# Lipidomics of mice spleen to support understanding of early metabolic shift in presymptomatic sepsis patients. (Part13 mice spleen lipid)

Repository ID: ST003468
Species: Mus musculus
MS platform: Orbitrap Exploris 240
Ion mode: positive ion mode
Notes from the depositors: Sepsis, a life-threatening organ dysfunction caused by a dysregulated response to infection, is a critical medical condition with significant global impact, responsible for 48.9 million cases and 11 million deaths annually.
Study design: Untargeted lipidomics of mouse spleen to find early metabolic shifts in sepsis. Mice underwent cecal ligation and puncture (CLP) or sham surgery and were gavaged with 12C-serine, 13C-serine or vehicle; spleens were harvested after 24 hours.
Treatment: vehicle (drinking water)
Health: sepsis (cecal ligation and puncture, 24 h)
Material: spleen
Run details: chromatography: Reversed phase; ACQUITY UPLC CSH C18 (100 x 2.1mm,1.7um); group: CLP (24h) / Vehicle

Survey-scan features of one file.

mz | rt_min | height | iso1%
680.480 | 13.66 | 2.6e6 | -
651.532 | 13.67 | 2.5e6 | 43
684.239 | 13.69 | 3.3e6 | 63
742.281 | 13.70 | 3.2e6 | 65
617.512 | 13.72 | 3.8e6 | 38
612.556 | 13.72 | 3.0e6 | 42
922.291 | 13.74 | 2.7e7 | 87
662.572 | 13.74 | 1.1e7 | 40
667.528 | 13.74 | 8.0e6 | 49
683.501 | 13.74 | 4.2e6 | 42
1352.206 | 13.75 | 2.9e6 | 128
1297.145 | 13.75 | 2.6e6 | 107
693.566 | 13.76 | 2.7e6 | 39
925.271 | 13.77 | 1.9e7 | 87
980.333 | 13.77 | 3.1e6 | 91
952.301 | 13.77 | 2.5e6 | 84
1086.161 | 13.84 | 2.6e6 | 106
810.682 | 13.85 | 1.6e7 | 52
832.664 | 13.85 | 1.3e7 | 52
1176.210 | 13.85 | 1.1e7 | 103
1236.176 | 13.85 | 1.0e7 | 114
1292.239 | 13.85 | 7.0e6 | 119
1232.273 | 13.85 | 6.0e6 | 107
1076.286 | 13.85 | 4.7e6 | -
815.700 | 13.85 | 4.5e6 | 44
1074.287 | 13.85 | 4.5e6 | -
1264.206 | 13.86 | 3.6e6 | 116
708.512 | 13.86 | 3.0e6 | 56
638.572 | 13.86 | 2.3e6 | 51
643.528 | 13.86 | 2.2e6 | 46
784.666 | 13.87 | 5.0e6 | 53
806.648 | 13.87 | 4.4e6 | 50
1026.193 | 13.88 | 2.0e7 | 98
646.613 | 13.90 | 1.7e7 | 45
668.595 | 13.90 | 1.1e7 | 45
719.702 | 13.90 | 5.3e6 | 53
628.603 | 13.90 | 4.3e6 | 52
736.543 | 13.92 | 1.7e7 | -
1074.287 | 13.93 | 5.7e6 | 100
1130.349 | 13.93 | 4.4e6 | 97
1220.345 | 13.94 | 3.6e8 | 114
1276.408 | 13.94 | 3.2e7 | 121
202.078 | 13.94 | 8.4e6 | 10
1248.374 | 13.94 | 7.6e6 | 124
1262.384 | 13.94 | 6.5e6 | 112
1243.272 | 13.94 | 2.9e6 | 57
1221.531 | 13.94 | 2.4e6 | 97
1241.274 | 13.94 | 2.2e6 | 83
737.546 | 13.95 | 8.9e6 | -
801.684 | 13.95 | 5.9e6 | 50
1191.317 | 13.95 | 5.4e6 | 86
1190.315 | 13.95 | 4.4e6 | -
1134.254 | 13.95 | 3.1e6 | -
1261.372 | 13.95 | 2.5e6 | -
1116.243 | 13.95 | 2.4e6 | 98
1135.254 | 13.96 | 4.0e6 | 83
1040.336 | 13.98 | 9.4e7 | 98
1096.399 | 13.98 | 5.1e6 | 101
1293.240 | 13.98 | 4.5e6 | 108
1236.176 | 13.98 | 4.4e6 | 114
1326.227 | 13.98 | 3.1e6 | -
818.225 | 13.98 | 2.7e6 | 80
738.549 | 13.98 | 2.5e6 | -
1056.276 | 13.99 | 4.4e6 | 106
860.326 | 14.01 | 3.9e6 | 73
1176.210 | 14.04 | 2.8e7 | 116
1232.273 | 14.04 | 8.2e6 | 118
1074.287 | 14.05 | 5.3e6 | 103
1204.239 | 14.05 | 3.4e6 | 107
1130.349 | 14.05 | 3.2e6 | 103
1116.243 | 14.11 | 2.2e7 | 107
1172.305 | 14.11 | 5.4e6 | 111
1144.273 | 14.11 | 2.3e6 | 94
1327.228 | 14.12 | 3.5e6 | 116
996.310 | 14.14 | 1.7e7 | 94
798.682 | 14.15 | 2.2e6 | 53
1176.210 | 14.16 | 1.7e7 | 115
1232.273 | 14.16 | 7.0e6 | 118
832.240 | 14.18 | 1.0e7 | 79
966.226 | 14.19 | 1.0e7 | 97
816.299 | 14.19 | 2.6e6 | 74
1294.364 | 14.21 | 2.4e8 | 124
1350.427 | 14.21 | 2.7e7 | 128
1323.398 | 14.21 | 7.4e6 | 103
202.078 | 14.21 | 6.4e6 | 11
1322.395 | 14.21 | 5.6e6 | -
1336.401 | 14.21 | 4.7e6 | 133
1296.567 | 14.21 | 2.2e6 | 72
815.700 | 14.23 | 1.5e7 | 53
619.527 | 14.27 | 2.6e7 | 39
614.572 | 14.27 | 2.4e7 | 38
1216.065 | 14.27 | 1.5e7 | 80
579.535 | 14.27 | 9.5e6 | 38
635.501 | 14.27 | 8.2e6 | 38
656.619 | 14.27 | 2.5e6 | 38
647.459 | 14.28 | 4.6e7 | 44
1324.318 | 14.28 | 2.2e6 | -
1056.275 | 14.30 | 6.1e6 | 100
1114.354 | 14.31 | 6.1e7 | 106
1170.417 | 14.31 | 5.0e6 | 108
1131.296 | 14.33 | 3.2e6 | 93
1130.295 | 14.33 | 2.6e6 | -
670.611 | 14.37 | 1.8e7 | 49
648.629 | 14.39 | 2.9e7 | 44
721.718 | 14.39 | 1.0e7 | 50
630.619 | 14.39 | 7.7e6 | 44
686.585 | 14.39 | 3.0e6 | 45
812.698 | 14.41 | 5.0e6 | 56
622.614 | 14.41 | 3.3e6 | 46
644.596 | 14.41 | 2.3e6 | 48
834.680 | 14.42 | 4.1e6 | 55
934.345 | 14.42 | 3.2e6 | 86
1267.261 | 14.43 | 4.0e6 | 99
1266.261 | 14.44 | 3.1e6 | -
1057.277 | 14.45 | 4.3e6 | 93
1056.276 | 14.45 | 4.0e6 | -
1396.411 | 14.45 | 3.8e6 | 121
1368.384 | 14.46 | 1.5e8 | 130
1424.446 | 14.46 | 1.9e7 | 138
1070.329 | 14.46 | 9.4e6 | 104
1410.419 | 14.46 | 3.4e6 | 121
906.259 | 14.56 | 5.0e6 | 90
650.645 | 14.57 | 2.2e6 | 47
1188.373 | 14.59 | 4.4e7 | 114
1245.437 | 14.59 | 5.1e6 | 105
1244.436 | 14.59 | 4.0e6 | -
1206.300 | 14.63 | 2.9e6 | 95
1442.403 | 14.68 | 8.9e7 | 135
1498.465 | 14.68 | 5.4e6 | 111
1470.430 | 14.68 | 2.4e6 | 135
1144.347 | 14.75 | 4.6e6 | 111
1008.364 | 14.76 | 2.3e6 | 95
647.559 | 14.77 | 1.4e7 | 43
663.533 | 14.77 | 4.9e6 | 46
642.603 | 14.78 | 1.1e7 | 43
1272.128 | 14.78 | 5.2e6 | 86
1208.292 | 14.83 | 2.3e6 | -
1262.393 | 14.85 | 2.8e7 | 124
1318.455 | 14.85 | 3.3e6 | 128
980.278 | 14.89 | 2.9e6 | 95
672.627 | 14.90 | 2.3e6 | 47
650.645 | 14.91 | 2.9e6 | 47
772.685 | 14.94 | 1.8e7 | 54
699.596 | 14.94 | 1.5e7 | 49
721.578 | 14.94 | 9.3e6 | 46
1308.216 | 14.94 | 3.0e6 | 121
758.670 | 14.94 | 2.7e6 | 50
744.654 | 14.96 | 2.2e6 | 48
1218.366 | 14.99 | 2.8e6 | 119
812.655 | 15.08 | 3.4e7 | 61
1336.411 | 15.08 | 1.9e7 | 129
795.629 | 15.08 | 3.3e6 | 67
1392.473 | 15.08 | 2.8e6 | 122
817.610 | 15.09 | 1.3e7 | 56
868.718 | 15.09 | 7.9e6 | 69
833.584 | 15.09 | 5.5e6 | 56
854.703 | 15.09 | 5.4e6 | 67
840.686 | 15.09 | 5.4e6 | 59
1467.006 | 15.22 | 3.1e6 | 90
1410.430 | 15.28 | 1.3e7 | 140
1484.449 | 15.48 | 6.1e6 | 146
915.265 | 15.59 | 2.5e6 | 174
880.718 | 15.69 | 5.8e6 | 65
936.781 | 15.69 | 3.2e6 | 72
885.673 | 15.69 | 2.6e6 | 65
952.274 | 15.73 | 2.7e6 | 170
989.784 | 15.88 | 5.1e6 | 133
989.284 | 15.88 | 2.4e6 | -
742.675 | 15.91 | 2.2e6 | 47
700.628 | 15.92 | 6.9e6 | 47
756.690 | 15.92 | 6.0e6 | 52
705.583 | 15.92 | 5.8e6 | 50
872.770 | 16.16 | 3.6e6 | 60
898.786 | 16.17 | 4.1e6 | 65
1100.813 | 16.25 | 2.4e6 | 145
829.798 | 16.36 | 5.1e7 | 57
885.861 | 16.36 | 2.2e7 | 61
834.754 | 16.36 | 1.8e7 | 55
871.846 | 16.36 | 9.0e6 | 57
850.728 | 16.36 | 7.3e6 | 57
857.830 | 16.36 | 6.6e6 | 57
828.792 | 16.36 | 3.4e6 | -
848.770 | 16.42 | 2.4e6 | 60
874.786 | 16.43 | 5.5e6 | 61
930.848 | 16.43 | 2.9e6 | 62
879.741 | 16.43 | 2.9e6 | 60
900.802 | 16.44 | 4.4e6 | 60
876.801 | 16.68 | 2.6e6 | 59
902.817 | 16.69 | 2.2e6 | 63
1333.322 | 16.86 | 8.5e6 | 95
675.678 | 16.86 | 3.1e6 | 49
369.352 | 16.87 | 6.7e6 | 30
1338.277 | 16.87 | 3.9e6 | 91
388.394 | 20.99 | 2.8e6 | 29
